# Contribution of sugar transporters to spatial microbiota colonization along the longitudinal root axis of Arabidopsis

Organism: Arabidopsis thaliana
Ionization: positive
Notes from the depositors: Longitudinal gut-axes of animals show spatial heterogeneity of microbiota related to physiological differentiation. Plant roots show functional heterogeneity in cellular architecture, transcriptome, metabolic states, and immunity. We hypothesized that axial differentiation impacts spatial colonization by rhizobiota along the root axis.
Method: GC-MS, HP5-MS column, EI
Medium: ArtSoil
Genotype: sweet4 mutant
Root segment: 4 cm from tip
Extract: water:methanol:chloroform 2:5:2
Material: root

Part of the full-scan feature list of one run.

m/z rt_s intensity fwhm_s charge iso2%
128.0 932 1.9e3 3 - -
361.2 932 7.2e3 2 1 15
247.1 932 2.1e3 3 - -
156.0 932 1.8e3 2 - -
286.2 932 7.6e3 2 1 10
203.0 933 1.8e3 3 - -
277.1 933 1.3e4 2 1 19
204.1 933 1.3e4 2 - -
433.2 933 1.2e4 2 1 -
133.0 933 1.0e4 3 - -
143.0 933 6.4e3 2 - -
220.0 933 3.5e3 2 - -
102.0 933 2.8e3 3 - -
407.1 933 2.4e3 2 1 28
406.2 933 2.4e3 2 - -
379.1 933 2.0e3 2 1 24
346.1 933 1.8e3 2 - -
189.0 933 1.7e4 2 - -
307.2 933 1.5e4 2 1 12
359.2 933 1.2e4 2 1 -
129.0 933 1.1e4 2 - -
191.0 933 1.0e4 2 1 15
331.1 933 8.6e3 2 1 -
157.0 933 8.5e3 2 1 18
435.2 933 8.2e3 2 1 27
229.1 933 7.9e3 2 - -
221.1 933 7.4e3 4 - -
345.1 933 4.6e3 2 - -
190.0 933 4.3e3 2 - -
245.0 933 4.3e3 2 - -
423.2 933 3.5e3 2 1 19
231.1 933 2.7e3 2 - -
405.1 933 2.2e3 2 - -
222.0 933 2.1e3 2 - -
142.1 933 1.9e3 2 - -
169.0 933 1.9e3 2 - -
291.1 933 4.7e3 2 - -
175.0 933 2.8e3 3 - -
297.1 934 4.0e3 3 - -
281.0 935 2.7e3 5 - -
140.0 936 1.1e4 2 - -
246.1 936 3.3e3 2 - -
290.0 937 2.5e3 2 - -
311.2 938 3.9e3 2 - -
90.0 938 2.1e3 2 - -
72.1 938 1.6e4 2 - -
67.0 938 1.6e4 2 - -
111.1 938 1.4e4 2 - -
61.0 938 1.4e4 2 1 8
71.1 938 1.3e4 2 - -
84.1 938 1.3e4 2 - -
99.1 938 1.1e4 2 - -
85.1 938 1.0e4 2 - -
215.1 938 9.9e3 2 - -
70.1 938 9.8e3 2 - -
188.1 938 9.0e3 2 - -
112.1 938 8.3e3 2 - -
93.1 938 6.8e3 2 - -
121.1 938 6.3e3 2 1 -
115.0 938 6.2e3 2 - -
96.1 938 5.4e3 2 - -
107.0 938 5.3e3 2 - -
255.1 938 4.7e3 2 - -
87.0 938 4.5e3 2 - -
86.0 938 4.5e3 2 - -
123.1 938 4.4e3 2 - -
144.0 938 4.3e3 1 - -
82.1 938 4.2e3 2 - -
91.0 938 4.2e3 2 - -
139.1 938 3.6e3 2 - -
209.1 938 3.1e3 2 - -
110.0 938 2.7e3 2 - -
163.0 938 2.6e3 2 - -
88.0 938 2.5e3 2 - -
168.1 938 2.5e3 2 - -
167.0 938 1.9e3 2 - -
229.1 938 1.7e4 2 - -
171.1 938 1.7e4 2 1 -
257.2 938 1.5e4 2 1 18
271.2 938 1.4e4 2 1 12
105.0 938 1.3e4 2 - -
89.0 938 1.2e4 2 - -
109.1 938 1.2e4 2 - -
299.2 938 1.1e4 2 1 11
227.1 938 1.1e4 2 1 -
173.1 938 8.3e3 2 - -
241.2 938 7.5e3 2 1 -
213.1 938 7.4e3 2 1 -
283.2 938 7.2e3 2 1 -
157.0 938 7.1e3 2 - -
199.1 938 7.1e3 2 1 -
191.1 938 7.0e3 2 - -
135.1 938 7.0e3 2 1 28
101.0 938 6.6e3 2 - -
327.3 938 6.0e3 2 - -
195.1 938 5.8e3 2 - -
174.1 938 5.5e3 2 - -
230.1 938 5.5e3 2 - -
154.1 938 5.5e3 1 - -
189.1 938 5.2e3 2 - -
